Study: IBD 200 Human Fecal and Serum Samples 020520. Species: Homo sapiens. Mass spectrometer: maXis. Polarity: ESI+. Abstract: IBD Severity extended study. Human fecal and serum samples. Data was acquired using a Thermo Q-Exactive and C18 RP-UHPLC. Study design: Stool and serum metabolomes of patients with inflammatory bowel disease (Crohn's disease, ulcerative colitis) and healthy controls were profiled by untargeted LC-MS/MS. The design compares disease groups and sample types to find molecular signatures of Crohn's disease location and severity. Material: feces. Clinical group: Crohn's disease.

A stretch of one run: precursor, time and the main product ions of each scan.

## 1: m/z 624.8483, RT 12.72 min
strong (>30%): 622.0300
medium (5-30%): 623.0356 540.0082 226.9509 216.9223

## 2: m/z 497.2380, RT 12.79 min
strong (>30%): 226.9502 158.9637 90.9769
medium (5-30%): 495.2538 423.1930 318.7915 279.1200 251.1200 237.1085 233.1159 197.0791 195.0988 195.0608 193.0857 181.0838 137.0569 123.0410
weak (<5%): 349.1566 295.1565 225.0762 177.0887 83.0617

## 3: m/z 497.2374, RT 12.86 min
strong (>30%): 226.9506 158.9632 90.9769
medium (5-30%): 495.2404 367.1759 267.1189 253.1384 253.1118 252.1330 251.1267 238.1110 237.1084 207.0635 195.0991 163.0724 137.0574 123.0412
weak (<5%): 319.2475 277.1393 219.1015 180.0741 179.1088 177.0875 121.0612

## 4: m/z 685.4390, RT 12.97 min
strong (>30%): 685.4367
medium (5-30%): 226.9514 216.9226 158.9643
weak (<5%): 683.6392 412.8657 369.1923 368.1498 362.9330 355.1683 353.1539 351.1750 344.8723 336.9243 325.1629 251.1308 249.1132 237.1159 218.9219 211.0965 197.0788 181.0816 179.0705 138.0592 137.0583 123.0434 90.9766 80.9485

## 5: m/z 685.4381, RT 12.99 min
strong (>30%): 685.4363
medium (5-30%): 226.9515 216.9240 158.9628
weak (<5%): 683.6368 683.3597 479.2296 412.8533 354.8984 336.9327 298.9779 279.1501 267.1222 265.1399 265.1090 253.1049 251.1243 218.9205 209.0792 206.8917 200.9540 193.0861 179.0650 175.0333 137.0585 123.0406 103.0154 90.9772

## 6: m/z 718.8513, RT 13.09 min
strong (>30%): 378.9143 310.9280 226.9522
medium (5-30%): 715.6281 582.8817 540.8889 514.8840 447.9084 446.9033 430.9166 404.9153 379.9151 362.9255 336.9279 311.9282 311.0100 294.9448 243.9427 242.9407 227.9544 218.9201 216.9234 200.9523 159.0376 158.9638 137.0562 123.0411 90.9758

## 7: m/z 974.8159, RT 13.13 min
strong (>30%): 566.8869 498.9034 430.9123 226.9514
medium (5-30%): 703.8724 702.8616 634.8755 567.9039 362.9295 294.9355 200.9517 158.9649 90.9763
weak (<5%): 838.2778 472.8981 363.9268

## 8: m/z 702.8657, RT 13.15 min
strong (>30%): 226.9510
medium (5-30%): 430.9132 362.9253 294.9380 158.9636 90.9766
weak (<5%): 227.9564

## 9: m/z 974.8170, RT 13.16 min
strong (>30%): 566.8895 498.9036 430.9148 362.9273 226.9516
medium (5-30%): 770.8479 702.8607 634.8769 431.9149 294.9390 227.9548 158.9653 90.9776
weak (<5%): 363.9286

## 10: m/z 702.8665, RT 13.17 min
strong (>30%): 226.9519
medium (5-30%): 430.9149 362.9268 158.9646 90.9760
weak (<5%): 294.9360 227.9557

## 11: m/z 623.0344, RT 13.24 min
strong (>30%): 623.0320 558.0181 540.0051 280.8950
medium (5-30%): 541.0031 477.9883 475.9948 457.9855 455.9933 415.9727 413.9779 393.9709 373.9615 354.9364 353.9516 336.9323 330.9661 329.9560 282.8896 236.9087 226.9503 216.9167 200.9534 158.9635 90.9768
weak (<5%): 331.9529 311.9510 292.9234

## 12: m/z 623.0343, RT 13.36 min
strong (>30%): 623.0306 540.0062
medium (5-30%): 558.0146 541.0059 477.9893 475.9922 455.9891 415.9762 413.9748 393.9709 351.9627 349.9638
weak (<5%): 602.0251 457.9832 331.9526

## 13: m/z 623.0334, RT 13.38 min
strong (>30%): 623.0308 558.0164 540.0051 477.9906
medium (5-30%): 541.0132 475.9931 457.9839 455.9871 415.9728 413.9753 393.9710 373.9680 351.9559 331.9517 289.9413 269.9369
weak (<5%): 291.9348 248.9811

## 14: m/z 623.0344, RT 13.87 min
strong (>30%): 623.0310 540.0071 477.9901
medium (5-30%): 558.0166 541.0078 478.9820 475.9937 457.9843 455.9887 415.9739 413.9787 395.9665 393.9703 351.9603 331.9568
weak (<5%): 602.0234 353.9539 290.9286 289.9447

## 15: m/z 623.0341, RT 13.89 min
strong (>30%): 623.0318 540.0067
medium (5-30%): 558.0159 541.0095 477.9888 475.9944 457.9849 455.9876 415.9745 413.9784 393.9705 351.9596 331.9538
weak (<5%): 373.9653
